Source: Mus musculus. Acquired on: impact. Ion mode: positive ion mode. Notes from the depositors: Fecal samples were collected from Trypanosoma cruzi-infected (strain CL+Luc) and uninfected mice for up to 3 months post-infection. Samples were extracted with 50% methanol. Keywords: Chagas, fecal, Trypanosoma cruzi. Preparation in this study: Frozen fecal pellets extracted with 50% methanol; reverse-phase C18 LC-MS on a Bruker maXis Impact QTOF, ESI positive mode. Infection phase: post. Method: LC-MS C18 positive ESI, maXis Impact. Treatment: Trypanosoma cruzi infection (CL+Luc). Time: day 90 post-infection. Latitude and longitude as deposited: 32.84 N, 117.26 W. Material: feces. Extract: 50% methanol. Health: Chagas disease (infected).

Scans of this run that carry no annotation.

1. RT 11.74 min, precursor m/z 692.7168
strong (>30%): 692.717
medium (5-30%): 89.068 233.182 389.253 438.291 453.295 467.314 468.307 482.317 497.328 526.346 562.373 584.396 612.921 613.412 689.216 689.460 689.718

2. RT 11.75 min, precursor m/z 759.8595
strong (>30%): 759.859
medium (5-30%): 117.098 402.264 431.284 438.291 489.323 740.179 740.510
weak (<5%): 186.129 409.273 433.278 460.302 467.310 496.335 505.333 518.352 679.461 740.849

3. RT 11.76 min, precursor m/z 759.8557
strong (>30%): 759.857
medium (5-30%): 117.098 409.268 460.307 467.311 496.333
weak (<5%): 375.239 431.282 438.290 447.296 489.324 505.332 518.347 563.378 665.441 723.483 737.503 740.511

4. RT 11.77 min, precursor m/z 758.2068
strong (>30%): 117.098 431.283 433.280 438.294 447.296 460.300 467.313 489.326 496.329 505.336 525.353 563.378 679.463 740.177 754.845 755.184 755.518 756.492

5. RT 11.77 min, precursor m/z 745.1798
strong (>30%): 725.498 725.832 726.167 745.181
medium (5-30%): 380.249 409.272 438.290 447.295 467.313 496.333 496.833 505.337 679.462 726.502 726.838 737.503 741.513 743.257

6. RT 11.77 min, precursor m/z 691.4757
strong (>30%): 99.087 117.097 157.128 175.140 389.256 496.331 504.332 505.329 563.375 583.394 583.903 612.416 621.418 679.463 688.963 689.207 689.457 689.711

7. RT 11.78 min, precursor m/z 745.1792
strong (>30%): 725.497 725.834 745.181
medium (5-30%): 380.248 389.251 409.270 438.291 447.294 467.312 467.814 496.332 563.375 621.419 679.462 726.168 726.500 737.502 741.508

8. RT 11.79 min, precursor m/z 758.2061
strong (>30%): 117.098 175.138 402.264 431.284 433.277 438.291 447.295 460.301 467.310 489.324 491.319 505.337 525.354 665.443 679.463 723.484 737.500 756.494

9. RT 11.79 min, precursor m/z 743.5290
strong (>30%): 725.500 725.833 740.175 740.509 740.843
medium (5-30%): 380.250 409.270 438.289 447.295 467.311 496.329 505.334 525.354 621.420 679.463 726.171 741.178 741.513

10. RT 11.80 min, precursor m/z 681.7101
strong (>30%): 681.706
medium (5-30%): 117.098 446.285 468.304 504.330 678.201 678.452 678.703 679.462
weak (<5%): 151.091 432.269 439.281 453.290 475.309 497.331 533.342 540.356 678.958

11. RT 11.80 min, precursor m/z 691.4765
strong (>30%): 87.052 117.099 175.137 395.256 438.290 447.284 453.296 518.341 525.359 525.853 554.370 577.376 583.394 612.413 613.411 688.955 689.212 689.454

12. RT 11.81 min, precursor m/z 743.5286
strong (>30%): 438.291 467.312 725.500 725.837 740.177 740.510 740.846 741.180
medium (5-30%): 117.098 175.139 409.271 447.295 496.334 505.338 563.376 679.464 726.173 737.500

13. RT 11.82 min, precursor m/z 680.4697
strong (>30%): 677.413 677.956 678.204 678.451
medium (5-30%): 117.097 177.116 417.266 425.266 467.309 496.336 497.327 504.327 540.355 555.367 620.917 677.210 677.704 678.700

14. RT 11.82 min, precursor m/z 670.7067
strong (>30%): 670.705
medium (5-30%): 475.308 504.331 525.356 533.353 562.370 635.421 656.444 667.203 667.447 667.702 667.962
weak (<5%): 226.956 395.255 461.294 620.424 666.952 668.462

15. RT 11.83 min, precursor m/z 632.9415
strong (>30%): 158.970 226.957 554.375 631.405
medium (5-30%): 90.983 133.092 319.170 380.250 409.267 438.292 447.298 461.293 467.315 496.333 519.335 525.358 554.878 577.381

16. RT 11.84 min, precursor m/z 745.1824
strong (>30%): 745.183
medium (5-30%): 380.250 389.254 409.271 438.291 447.295 467.312 467.815 496.333 505.336 525.355 621.421 679.460 725.497 725.834 726.167 737.503
weak (<5%): 563.378

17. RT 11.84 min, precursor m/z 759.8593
strong (>30%): 759.859
medium (5-30%): 489.323
weak (<5%): 117.097 175.138 373.241 380.249 402.263 409.269 431.284 438.291 447.297 460.303 467.314 496.334 518.346 525.355 547.369 737.504

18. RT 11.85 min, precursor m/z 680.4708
strong (>30%): 677.408 678.212 678.421
medium (5-30%): 117.098 133.093 447.298 468.302 475.306 482.318 482.817 525.349 562.363 569.384 576.390 677.220 677.709 677.954 680.466

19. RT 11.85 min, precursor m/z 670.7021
strong (>30%): 670.703
medium (5-30%): 175.139 438.291 453.295 620.418 667.202 667.446 667.702
weak (<5%): 117.096 377.218 482.318 497.324 504.330 540.359 649.437 656.443 666.952 667.948

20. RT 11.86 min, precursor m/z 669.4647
strong (>30%): 226.956 665.959 666.208 666.459 666.707 666.957 667.199 667.453
medium (5-30%): 87.052 158.970 388.250 446.286 490.316 519.339 667.109 667.695 667.788 667.959

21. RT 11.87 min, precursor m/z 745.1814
strong (>30%): 745.182
medium (5-30%): 389.254 409.271 438.292 447.294 467.313 496.333 525.354 621.419 679.459 737.503
weak (<5%): 186.130 380.249 438.794 496.834 505.336 554.374 563.377

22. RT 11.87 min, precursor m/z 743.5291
strong (>30%): 117.098 175.138 380.249 389.254 409.270 438.290 447.295 467.312 496.333 496.836 505.336 525.354 554.373 563.379 621.419 679.460 737.500 740.505

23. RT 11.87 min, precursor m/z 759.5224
strong (>30%): 759.522
medium (5-30%): 117.098 402.262 409.271 431.283 438.291 447.294 460.304 467.314 496.332
weak (<5%): 389.255 433.280 489.326 518.346 525.354 621.419 665.451 679.461

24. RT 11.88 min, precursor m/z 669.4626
strong (>30%): 226.957 665.958 666.207 666.458 666.710 666.951 667.198 667.452
medium (5-30%): 158.970 453.294 475.310 526.345 533.350 555.369 621.414 667.111 667.703 667.935

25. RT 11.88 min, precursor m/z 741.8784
strong (>30%): 117.098 175.138 380.249 389.253 409.271 438.290 438.794 447.295 467.311 467.813 496.333 505.336 525.353 554.373 563.376 621.419 679.461 737.503

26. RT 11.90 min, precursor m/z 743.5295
strong (>30%): 117.097 175.138 380.250 389.253 409.273 438.290 447.295 467.312 467.813 496.334 496.832 505.336 525.354 563.378 621.418 679.461 737.502 740.506

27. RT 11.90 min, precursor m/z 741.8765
strong (>30%): 117.098 175.139 380.249 389.255 409.270 438.291 447.296 467.312 467.814 496.334 496.834 505.337 525.352 554.374 563.379 621.420 679.462 737.504

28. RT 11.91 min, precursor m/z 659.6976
strong (>30%): 659.697
medium (5-30%): 656.193 656.445 656.695
weak (<5%): 226.954 380.254 417.267 453.797 463.290 496.338 511.341 511.837 540.356 569.380 598.398 645.692 656.946 657.445

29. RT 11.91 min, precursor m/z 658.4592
strong (>30%): 655.943 656.190 656.442 656.698
medium (5-30%): 117.098 409.274 424.279 447.297 453.295 504.329 511.344 525.354 540.363 562.362 569.887 649.947 651.429 656.948

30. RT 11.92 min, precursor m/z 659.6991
strong (>30%): 659.697
medium (5-30%): 656.188 656.443 656.695 656.947
weak (<5%): 133.092 381.246 409.274 482.319 497.324 511.336 525.351 540.858 554.383 562.369 591.390 651.427 655.951

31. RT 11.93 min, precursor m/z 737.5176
strong (>30%): 117.098 175.139 186.131 233.180 380.250 389.254 409.271 438.292 447.298 467.313 496.334 505.337 525.356 554.374 563.378 621.420 679.461 735.450

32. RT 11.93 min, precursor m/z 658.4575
strong (>30%): 453.296 655.941 656.193 656.439 656.690 656.948
medium (5-30%): 117.099 226.960 351.233 419.263 438.286 446.285 460.296 467.317 482.321 511.338 525.352 591.393

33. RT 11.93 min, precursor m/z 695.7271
strong (>30%): 692.468 692.717 692.965 693.219 695.727
medium (5-30%): 226.958 467.315 496.331 525.357 526.352 554.373 681.457 681.710 681.958 682.209 693.467 693.710
weak (<5%): 584.400

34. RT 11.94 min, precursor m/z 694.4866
strong (>30%): 692.467 692.717 692.968
medium (5-30%): 380.246 409.274 438.286 467.309 496.334 554.375 681.456 681.713 681.963 691.476 691.727 691.974 692.223
weak (<5%): 226.956 583.394

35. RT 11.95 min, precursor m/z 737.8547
strong (>30%): 117.097 157.129 175.139 186.130 380.250 389.254 409.272 438.292 447.296 467.313 496.333 505.337 525.354 554.374 563.379 583.396 621.422 679.462

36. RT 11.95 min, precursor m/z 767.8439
strong (>30%): 744.850 745.184 745.518 745.850
medium (5-30%): 226.956 746.185 764.187 764.531 764.864 765.268 765.516
weak (<5%): 158.971 525.356 746.515 765.014 765.199 765.780

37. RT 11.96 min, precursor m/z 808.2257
strong (>30%): 808.224
medium (5-30%): 99.087 117.097 417.267 438.290 446.288 447.295 737.510 744.848 745.186 759.524 759.858 795.550
weak (<5%): 157.128 409.267 475.307 562.374 760.196

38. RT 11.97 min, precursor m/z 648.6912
strong (>30%): 645.188 648.692
medium (5-30%): 438.795 467.316 511.841 518.345 525.359 547.366 583.396 634.432 644.943 645.439 645.688 645.940 646.191 646.429 646.937
weak (<5%): 555.375

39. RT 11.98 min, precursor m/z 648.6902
strong (>30%): 648.692
medium (5-30%): 402.265 409.274 417.263 446.287 460.309 467.313 504.332 533.350 645.187 645.439 645.691 645.945 646.190 646.427 646.930
weak (<5%): 482.319 547.362

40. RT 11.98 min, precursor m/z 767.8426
strong (>30%): 744.848 745.182 745.516
medium (5-30%): 226.956 745.851 746.185 746.513 764.192 764.523 764.859 765.200
weak (<5%): 729.241 729.490 745.080 765.008 765.277 765.523 765.779

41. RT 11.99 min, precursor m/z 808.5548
strong (>30%): 808.555
medium (5-30%): 438.292 759.854
weak (<5%): 99.088 175.138 389.253 409.267 417.264 446.285 467.313 504.329 505.331 563.378 744.848 745.186 759.518 760.191 795.551

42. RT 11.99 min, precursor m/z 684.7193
strong (>30%): 681.458 681.708 681.960 682.208 684.716
medium (5-30%): 496.332 670.452 670.697 670.956 671.201 682.460 682.712 682.958
weak (<5%): 117.097 380.250 438.286 554.375 681.202

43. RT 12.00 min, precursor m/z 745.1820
strong (>30%): 745.182
medium (5-30%): 380.249 409.270 438.291 447.296 467.312 496.332 505.336 525.353 679.461 737.502
weak (<5%): 117.098 389.253 438.792 467.814 554.374 563.379 621.418

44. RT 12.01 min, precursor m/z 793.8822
strong (>30%): 793.880
medium (5-30%): 409.271 467.311 482.320 496.336 744.848 745.182 745.515
weak (<5%): 117.098 175.138 395.254 438.291 447.298 453.296 511.338 569.377 737.502 745.851

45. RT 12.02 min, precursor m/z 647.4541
strong (>30%): 467.306 644.932 645.183 645.437
medium (5-30%): 117.097 313.205 409.268 438.285 446.291 453.296 460.302 496.333 504.325 511.336 519.334 525.356 540.360 645.673

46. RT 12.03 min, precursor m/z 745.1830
strong (>30%): 745.183
medium (5-30%): 380.250 389.254 409.271 438.292 447.297 467.313 496.334 505.338 525.354 621.420 679.463 737.504
weak (<5%): 117.098 467.815 496.836 554.375 563.379

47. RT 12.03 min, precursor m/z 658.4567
strong (>30%): 117.097 133.092 158.971 226.957 409.271 424.275 438.289 467.314 467.811 496.337 519.336 525.349 541.356 554.875 621.408 641.435 655.941 656.440

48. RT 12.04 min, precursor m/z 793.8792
strong (>30%): 793.880
medium (5-30%): 453.296 744.847 745.182 745.515
weak (<5%): 117.097 233.182 366.235 424.276 438.291 447.296 467.314 467.814 482.317 496.338 540.361 709.476 745.850

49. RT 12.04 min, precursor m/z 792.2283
strong (>30%): 117.097 157.128 175.137 233.178 409.268 419.266 438.291 453.294 467.313 482.317 496.334 511.336 540.354 744.849 745.183 745.519
medium (5-30%): 477.309 511.836

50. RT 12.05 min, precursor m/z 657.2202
strong (>30%): 175.138 409.264 424.281 431.290 438.291 447.292 460.304 467.314 496.334 512.325 518.345 525.352 525.857 541.350 554.376 583.398 635.433 637.415

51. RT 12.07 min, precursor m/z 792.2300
strong (>30%): 117.097 175.139 424.277 438.292 453.296 467.312 482.320 496.335 511.341 525.354 540.361 569.384 679.461 737.502 744.850 745.186 745.512 767.516

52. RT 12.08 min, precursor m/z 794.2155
strong (>30%): 794.216
medium (5-30%): 117.097 409.272 419.265 424.279 438.291 447.301 453.296 467.311 482.317 511.340 540.861 569.384 679.460 744.848 745.183 745.518
weak (<5%): 540.360

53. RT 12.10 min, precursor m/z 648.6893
strong (>30%): 648.690
medium (5-30%): 402.259
weak (<5%): 117.098 395.256 409.275 417.267 431.284 438.292 438.791 467.320 489.327 496.336 496.837 505.334 525.355 525.859 547.371 577.378

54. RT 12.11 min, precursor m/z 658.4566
strong (>30%): 117.097 175.139 363.203 389.253 409.271 438.290 467.814 483.303 489.322 496.840 518.353 525.356 554.372 554.879 570.374 583.401 612.417 653.411

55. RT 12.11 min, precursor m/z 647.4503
strong (>30%): 115.082 117.098 157.128 175.139 380.247 409.266 431.289 438.286 447.295 461.295 467.312 496.337 496.840 525.349 525.858 548.357 554.375 645.189

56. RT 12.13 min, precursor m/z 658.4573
strong (>30%): 117.098 175.138 226.956 380.249 389.258 409.267 438.291 447.294 467.314 467.818 496.333 512.331 518.349 525.353 554.373 570.374 583.893 653.409

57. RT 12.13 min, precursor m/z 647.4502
strong (>30%): 99.088 117.097 380.252 389.254 409.271 431.278 438.293 460.305 467.311 484.739 490.317 496.332 497.333 505.335 518.341 525.355 554.374 635.413

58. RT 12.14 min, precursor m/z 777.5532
strong (>30%): 117.098 157.128 175.139 409.270 431.287 438.292 447.296 460.306 489.324 496.335 505.332 518.344 525.352 605.408 621.417 723.484 774.531 774.865

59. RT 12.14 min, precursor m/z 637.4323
strong (>30%): 637.435
medium (5-30%): 117.098 226.955 409.271 438.295 447.299 467.313 467.816 496.327 496.838 525.355 525.859 554.376 554.870 555.377 583.392 621.411 633.923

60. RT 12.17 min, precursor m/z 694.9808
strong (>30%): 87.052 233.180 467.317 497.325 526.346 679.461 681.958 691.472 691.730 691.974 692.471 692.717 692.967 693.223 693.464 694.985
medium (5-30%): 525.355 613.412

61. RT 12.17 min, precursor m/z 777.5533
strong (>30%): 117.097 157.129 409.272 431.283 438.291 447.296 460.303 467.316 489.325 489.829 496.331 518.347 525.353 547.362 554.382 679.466 723.489 737.500

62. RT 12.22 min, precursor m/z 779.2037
strong (>30%): 779.205
medium (5-30%): 489.326 518.349 621.423 776.506 777.273
weak (<5%): 431.283 433.281 438.806 460.304 490.333 496.336 547.877 563.373 737.505 759.848 776.777 777.017

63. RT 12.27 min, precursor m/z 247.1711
strong (>30%): 124.094
medium (5-30%): 125.094 148.092 165.121
weak (<5%): 83.068 107.067
